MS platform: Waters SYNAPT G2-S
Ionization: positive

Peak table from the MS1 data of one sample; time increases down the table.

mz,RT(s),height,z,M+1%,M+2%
161.107,116,3.4e3,-,-,-
163.123,116,3.0e3,-,-,-
128.071,116,2.7e3,-,-,-
176.107,116,2.6e3,-,-,-
148.076,116,2.3e3,-,-,-
162.091,116,2.3e3,-,-,-
122.060,116,2.3e3,-,-,-
176.072,116,1.7e3,-,-,-
247.109,116,1.4e3,-,-,-
313.128,116,9.8e2,-,-,-
265.142,116,4.9e2,-,-,-
227.165,116,4.7e2,-,-,-
209.117,117,6.4e3,-,-,-
550.342,117,5.1e3,-,-,-
131.086,117,2.8e3,-,-,-
341.079,117,1.3e3,-,-,-
173.133,117,1.3e3,-,-,-
378.168,117,5.3e2,-,-,-
172.060,118,1.7e3,-,-,-
253.118,118,1.3e3,-,-,-
286.111,118,1.1e3,-,-,-
155.106,118,1.0e3,-,-,-
367.132,118,6.6e2,-,-,-
285.123,119,5.0e3,-,-,-
302.149,119,3.6e3,-,-,-
179.107,119,2.9e3,-,-,-
493.280,119,2.2e3,-,-,-
136.076,119,2.0e3,-,-,-
122.027,119,1.6e3,-,-,-
164.038,119,1.2e3,-,-,-
125.096,119,1.1e3,-,-,-
302.197,119,8.2e2,-,-,-
211.108,119,8.0e2,-,-,-
151.112,120,4.6e3,-,-,-
123.117,120,3.8e3,-,-,-
342.191,120,2.0e3,-,-,-
178.087,120,1.8e3,-,-,-
296.160,120,1.4e3,-,-,-
235.133,120,7.0e2,-,-,-
233.117,120,5.5e2,-,-,-
257.128,120,5.0e2,-,-,-
149.071,120,4.4e2,-,-,-
303.154,121,4.4e3,-,-,-
196.097,121,2.4e3,-,-,-
371.131,121,1.8e3,-,-,-
153.055,121,1.3e3,-,-,-
195.076,121,1.0e3,-,-,-
427.193,121,9.1e2,-,-,-
193.048,121,8.5e2,-,-,-
205.123,121,8.3e2,-,-,-
125.060,121,7.5e2,-,-,-
159.081,121,5.2e2,-,-,-
245.128,121,3.5e2,-,-,-
236.090,122,1.5e3,-,-,-
206.081,122,1.4e3,-,-,-
192.066,122,1.1e3,-,-,-
177.102,122,7.2e2,-,-,-
152.107,122,4.4e2,-,-,-
251.138,123,5.8e3,-,-,-
126.092,123,4.8e3,-,-,-
237.123,123,2.8e3,-,-,-
192.102,123,1.8e3,-,-,-
353.083,123,1.7e3,-,-,-
137.096,123,1.4e3,-,-,-
210.111,123,1.4e3,-,-,-
252.122,123,1.1e3,-,-,-
250.145,123,1.1e3,-,-,-
130.086,123,1.0e3,-,-,-
230.138,123,9.5e2,-,-,-
295.149,123,7.9e2,-,-,-
266.149,123,6.7e2,-,-,-
276.158,123,5.4e2,-,-,-
133.065,123,4.0e2,-,-,-
243.064,123,3.7e2,-,-,-
270.078,124,3.7e3,-,-,-
118.065,124,3.3e3,-,-,-
594.368,124,2.8e3,-,-,-
144.044,124,2.7e3,-,-,-
251.089,124,2.4e3,-,-,-
242.138,124,2.3e3,-,-,-
267.120,124,1.2e3,-,-,-
263.088,124,9.7e2,-,-,-
410.106,124,6.3e2,-,-,-
280.116,124,6.2e2,-,-,-
262.109,124,5.0e2,-,-,-
217.122,124,4.9e2,-,-,-
268.120,124,4.5e2,-,-,-
329.153,125,3.1e3,-,-,-
193.086,125,1.2e3,-,-,-
123.044,125,1.0e3,-,-,-
246.114,125,7.5e2,-,-,-
263.127,125,5.1e2,-,-,-
117.070,125,4.3e2,-,-,-
209.117,126,6.4e3,-,-,-
182.118,126,6.4e3,-,-,-
253.154,126,5.0e3,-,-,-
154.122,126,4.2e3,-,-,-
191.107,126,4.1e3,-,-,-
194.081,126,3.9e3,-,-,-
167.106,126,3.0e3,-,-,-
